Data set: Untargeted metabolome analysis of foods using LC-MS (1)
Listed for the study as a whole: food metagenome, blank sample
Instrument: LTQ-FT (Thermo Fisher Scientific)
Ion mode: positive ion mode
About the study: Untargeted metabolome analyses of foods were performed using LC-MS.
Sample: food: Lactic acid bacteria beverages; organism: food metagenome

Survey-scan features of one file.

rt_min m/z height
60.52 952.537 1.6e4
60.52 967.403 7.6e3
60.52 677.011 6.3e3
60.52 362.218 4.5e3
60.52 380.227 4.0e3
60.52 322.222 3.8e3
60.52 441.269 3.2e3
60.60 516.971 8.2e3
60.60 561.194 6.3e3
60.60 348.202 4.6e3
60.60 374.216 4.5e3
60.60 406.246 4.2e3
60.68 747.087 5.5e3
60.68 365.104 3.2e3
60.68 279.107 2.9e3
60.76 427.212 4.2e3
60.76 279.158 3.6e3
60.81 429.206 4.2e3
60.88 422.256 9.2e3
60.88 392.227 8.6e3
60.88 399.179 3.9e3
60.88 341.194 3.3e3
60.94 962.237 8.8e3
60.94 1120.595 8.2e3
60.94 518.833 3.9e3
60.94 562.511 3.2e3
60.99 466.316 2.3e4
60.99 965.196 1.0e4
60.99 519.209 8.6e3
60.99 307.102 2.9e3
61.05 994.416 6.4e3
61.05 207.159 3.6e3
61.05 436.271 3.6e3
61.05 348.202 3.1e3
61.09 215.146 4.1e3
61.13 518.464 4.4e3
61.17 461.194 3.4e3
61.21 613.772 9.3e3
61.21 612.642 6.7e3
61.21 404.243 4.5e3
61.21 410.241 4.2e3
61.21 397.237 4.1e3
61.21 308.206 3.7e3
61.21 360.147 3.3e3
61.24 702.367 1.7e4
61.24 748.638 6.0e3
61.24 350.217 4.0e3
61.24 518.092 3.6e3
61.28 964.809 6.6e3
61.28 369.210 5.2e3
61.28 394.244 5.1e3
61.28 375.256 3.2e3
61.33 843.092 1.0e4
61.33 518.836 4.0e3
61.37 563.834 4.7e3
61.41 327.213 3.6e3
61.52 454.245 4.1e3
61.52 279.158 3.6e3
61.61 380.230 3.4e3
61.65 420.257 4.1e3
61.65 940.063 3.6e3
61.65 397.246 3.2e3
61.68 376.284 5.1e3
61.68 1122.354 4.1e3
61.68 379.251 3.9e3
61.68 410.237 3.9e3
61.71 610.563 5.4e3
61.74 614.739 8.1e3
61.74 350.218 3.0e3
61.77 458.277 5.7e3
61.77 1124.121 5.1e3
61.77 332.205 3.1e3
61.81 561.195 6.0e3
61.81 406.243 4.7e3
61.84 624.395 8.8e3
61.84 1120.595 5.7e3
61.84 385.198 2.9e3
61.89 562.070 7.6e3
61.89 518.460 5.1e3
61.93 289.164 3.3e3
61.93 365.105 3.2e3
61.97 1124.104 5.7e3
61.97 297.242 3.9e3
62.01 843.092 8.6e3
62.01 413.232 4.5e3
62.01 839.166 4.2e3
62.01 436.272 3.7e3
62.06 290.197 3.7e3
62.10 519.210 9.2e3
62.10 750.202 7.3e3
62.10 563.829 5.7e3
62.10 518.834 4.5e3
62.13 172.169 3.5e3
62.20 414.046 3.0e3
62.23 391.250 3.4e3
62.26 642.837 6.6e3
62.26 304.211 3.7e3
62.30 1124.114 6.5e3
62.30 561.190 5.9e3
62.30 1120.612 5.6e3
62.34 562.070 7.2e3
62.34 481.133 5.6e3
62.34 748.637 5.6e3
62.38 702.368 1.2e4
62.38 962.241 9.1e3
62.41 517.714 8.5e3
62.41 381.079 3.6e3
62.54 396.259 8.3e3
62.54 327.271 3.7e3
62.58 955.862 7.1e3
62.62 967.416 8.4e3
62.69 839.163 4.5e3
62.72 244.190 2.8e4
62.72 226.180 4.9e3
62.72 374.256 3.7e3
62.72 845.076 3.2e3
62.75 387.219 6.1e3
62.79 562.950 8.9e3
62.79 406.244 4.0e3
62.79 369.206 3.9e3
62.84 427.212 5.3e3
62.92 1125.870 3.4e3
62.97 610.563 5.2e3
62.97 390.266 4.3e3
63.00 454.241 4.1e3
63.03 613.760 1.0e4
63.07 445.223 6.3e3
63.07 362.217 3.7e3
63.11 399.180 5.3e3
63.11 306.191 3.4e3
63.11 207.159 3.2e3
63.14 408.222 5.5e3
63.14 318.191 3.8e3
63.14 309.206 3.1e3
63.18 964.822 8.2e3
63.18 673.216 5.6e3
63.22 375.256 4.0e3
63.26 967.420 7.5e3
63.26 1124.105 7.2e3
63.26 561.193 5.9e3
63.26 1122.356 4.9e3
63.26 332.206 3.7e3
63.30 320.207 4.2e3
63.30 518.836 4.0e3
63.30 327.216 3.1e3
63.34 441.270 3.8e3
63.34 279.159 3.2e3
63.39 392.281 9.4e3
63.39 614.736 6.8e3
63.46 931.847 1.9e4
63.46 289.164 3.8e3
63.53 843.092 8.2e3
63.61 959.673 5.5e3
63.61 334.222 3.1e3
63.64 1120.585 6.5e3
63.64 378.285 3.8e3
63.71 397.242 4.1e3
63.75 518.841 4.0e3
63.84 385.201 4.1e3
63.89 429.205 3.5e3
63.92 747.090 6.1e3
63.92 518.834 4.2e3
63.92 390.301 3.0e3
63.95 334.185 8.0e3
63.95 348.201 4.8e3
63.99 288.252 4.3e3
64.03 748.638 5.9e3
64.03 404.283 3.6e3
64.06 378.248 1.6e4
64.06 461.196 4.1e3
64.09 397.240 4.5e3
64.09 213.148 3.6e3
64.12 614.739 7.7e3
64.15 519.210 6.4e3
64.19 613.777 9.0e3
64.19 562.950 8.5e3
64.19 1124.113 6.1e3
64.19 362.217 4.3e3
64.24 516.971 7.6e3
64.28 962.241 6.9e3
64.28 460.333 4.9e3
64.28 417.190 3.3e3
64.30 200.237 7.6e3
64.30 283.189 3.3e3
64.30 295.227 2.9e3
64.39 320.207 4.0e3
64.43 1380.950 5.4e3
64.43 401.215 3.3e3
64.46 612.643 7.3e3
64.46 481.130 4.4e3
64.46 375.256 3.9e3
64.50 959.674 6.5e3
64.50 360.148 3.6e3
64.53 518.837 3.8e3
64.60 364.233 4.6e3
64.60 334.223 3.5e3
64.73 320.206 3.3e3
64.76 410.238 5.0e3
64.80 967.415 6.9e3
64.80 409.281 3.4e3
64.84 295.226 4.3e3
64.84 381.079 3.5e3
64.87 613.759 9.0e3
64.87 309.206 3.8e3
64.87 454.246 3.8e3
64.87 380.231 3.7e3
64.87 406.245 3.4e3
64.87 304.212 3.0e3
64.94 1104.754 4.2e3
64.97 560.318 6.1e3
64.97 327.211 3.6e3
64.97 406.299 2.9e3
65.00 397.239 6.2e3
65.00 304.284 5.9e3
65.00 610.565 5.1e3
65.00 374.256 4.6e3
65.04 215.127 4.6e3
65.09 519.209 7.8e3
65.13 562.070 8.5e3
65.17 964.815 7.5e3
65.17 414.046 3.9e3
65.21 562.949 9.0e3
65.21 1120.598 6.3e3
65.21 242.035 6.1e3
65.26 843.093 1.0e4
65.33 378.287 3.0e3
65.36 847.062 5.0e3
65.36 283.189 3.0e3
65.39 399.255 3.1e3
65.42 385.202 3.7e3
65.42 295.226 3.3e3
65.42 332.243 3.0e3
65.48 1127.623 5.1e3
65.52 517.714 7.6e3
65.52 381.245 4.1e3
65.52 396.224 3.5e3
65.56 350.217 5.1e3
65.59 322.185 1.0e4
65.59 360.237 8.9e3
65.59 843.094 8.8e3
65.59 336.201 7.0e3
65.59 387.216 4.3e3
65.59 364.231 3.8e3
65.59 102.091 3.3e3
65.63 677.017 6.1e3
65.63 389.236 3.5e3
65.63 332.205 3.1e3
65.68 214.253 6.7e3
65.68 304.212 3.4e3
65.76 967.411 6.3e3
65.76 360.148 4.2e3
65.76 279.159 3.5e3
65.76 431.249 3.1e3
65.80 747.084 6.5e3
65.80 561.193 5.9e3
65.80 673.216 4.9e3
65.83 964.822 9.4e3
65.83 364.236 3.0e3
65.90 614.741 6.4e3
65.90 481.130 4.6e3
65.90 401.215 3.5e3
65.94 325.196 4.7e3
65.94 229.161 4.5e3
65.94 483.073 4.0e3
65.94 318.192 3.5e3
65.94 454.244 3.1e3
65.98 365.103 4.4e3
65.98 327.216 3.3e3
65.98 332.279 3.1e3
65.98 309.205 3.0e3
66.03 344.241 3.1e3
66.08 304.284 1.1e4
66.13 472.261 3.4e3
66.17 440.267 1.3e4
66.17 962.240 9.3e3
66.17 520.714 4.3e3
66.25 552.398 7.4e3
66.25 460.336 4.4e3
66.28 959.666 7.0e3
66.28 385.200 3.6e3
66.35 375.255 5.0e3
66.39 390.302 2.9e3
66.43 172.169 3.4e3
66.43 374.217 3.3e3
66.47 502.187 4.4e3
66.51 378.284 3.5e3
66.55 395.225 3.7e3
66.55 323.184 2.9e3
66.59 610.561 4.4e3
66.62 369.222 4.8e3
66.69 481.131 4.8e3
66.69 299.203 3.0e3
66.72 443.186 3.2e3
66.75 328.167 7.1e3
66.75 301.200 4.4e3
66.78 552.394 7.2e3
66.78 332.241 3.9e3
66.78 406.298 3.7e3
66.82 519.210 8.7e3
66.82 1127.632 5.1e3
66.82 847.061 4.9e3
66.86 562.950 7.8e3
66.86 318.227 5.0e3
66.86 673.215 4.8e3
66.86 257.175 3.1e3
66.90 750.203 6.8e3
66.90 401.214 3.3e3
66.90 441.269 3.2e3
66.98 843.092 9.1e3
66.98 1122.349 4.3e3
66.98 610.557 3.4e3
67.02 365.104 3.4e3
67.06 242.284 1.1e4
67.06 967.409 7.3e3
67.06 561.193 6.6e3
67.06 288.216 3.7e3
67.06 336.201 3.6e3
67.09 357.245 1.6e4
67.09 962.239 8.1e3
67.13 562.070 8.8e3
67.13 297.118 5.8e3
67.13 610.567 4.4e3
67.16 967.425 8.1e3
67.16 380.227 6.8e3
67.16 677.015 6.2e3
67.16 395.222 3.7e3
67.19 460.316 4.5e3
67.19 472.257 4.0e3
67.19 327.216 3.8e3
67.23 397.238 7.1e3
67.23 394.244 6.6e3
67.23 747.087 6.2e3
67.23 343.296 4.4e3
67.23 1380.876 4.2e3
67.26 964.820 9.2e3
67.30 744.377 7.5e3
67.33 563.830 5.4e3
67.46 329.231 4.1e3
67.52 395.223 5.4e3
67.55 562.949 8.5e3
67.55 399.253 5.7e3
67.55 271.172 2.9e3
67.58 962.240 7.5e3
67.58 959.677 7.1e3
67.58 613.690 4.2e3
67.58 385.202 3.9e3
67.62 967.402 7.2e3
67.62 1120.629 5.5e3
67.65 481.132 4.7e3
67.65 341.193 3.3e3
67.65 342.250 3.3e3
67.69 614.736 7.9e3
67.69 415.229 4.6e3
67.69 673.216 4.1e3
67.74 374.216 3.3e3
67.77 332.243 2.9e3
67.77 102.091 2.9e3
67.81 344.242 3.2e3
67.84 383.260 4.2e3
67.92 561.193 6.5e3
67.96 517.716 7.2e3
67.96 1124.118 5.8e3
67.96 261.096 3.8e3
67.96 332.277 3.0e3
68.06 613.787 8.7e3
68.09 610.565 5.2e3
68.09 460.344 4.6e3
68.13 387.218 5.4e3
68.13 675.747 4.3e3
68.13 302.196 3.7e3
68.13 443.185 3.1e3
68.13 350.253 2.9e3
68.20 369.223 4.4e3
68.20 379.251 4.3e3
68.20 309.205 4.1e3
68.23 750.201 7.6e3
68.26 371.224 5.5e3
68.26 417.188 4.4e3
68.30 461.196 4.5e3
68.30 360.153 3.6e3
68.50 1124.103 5.6e3
68.53 962.233 6.5e3
68.53 344.267 3.5e3
68.57 375.258 4.6e3
68.57 207.159 3.4e3
68.61 293.210 3.1e3
68.64 373.273 1.0e4
68.64 415.229 3.6e3
68.64 355.262 3.4e3
68.73 392.279 1.1e4
68.73 277.183 3.1e3
68.77 367.206 3.1e3
68.77 281.247 3.0e3
68.85 361.279 3.4e3
68.89 517.715 7.2e3
68.93 365.105 4.5e3
68.93 411.195 3.8e3
68.98 381.079 4.6e3
68.98 613.685 4.5e3
69.06 843.093 9.9e3
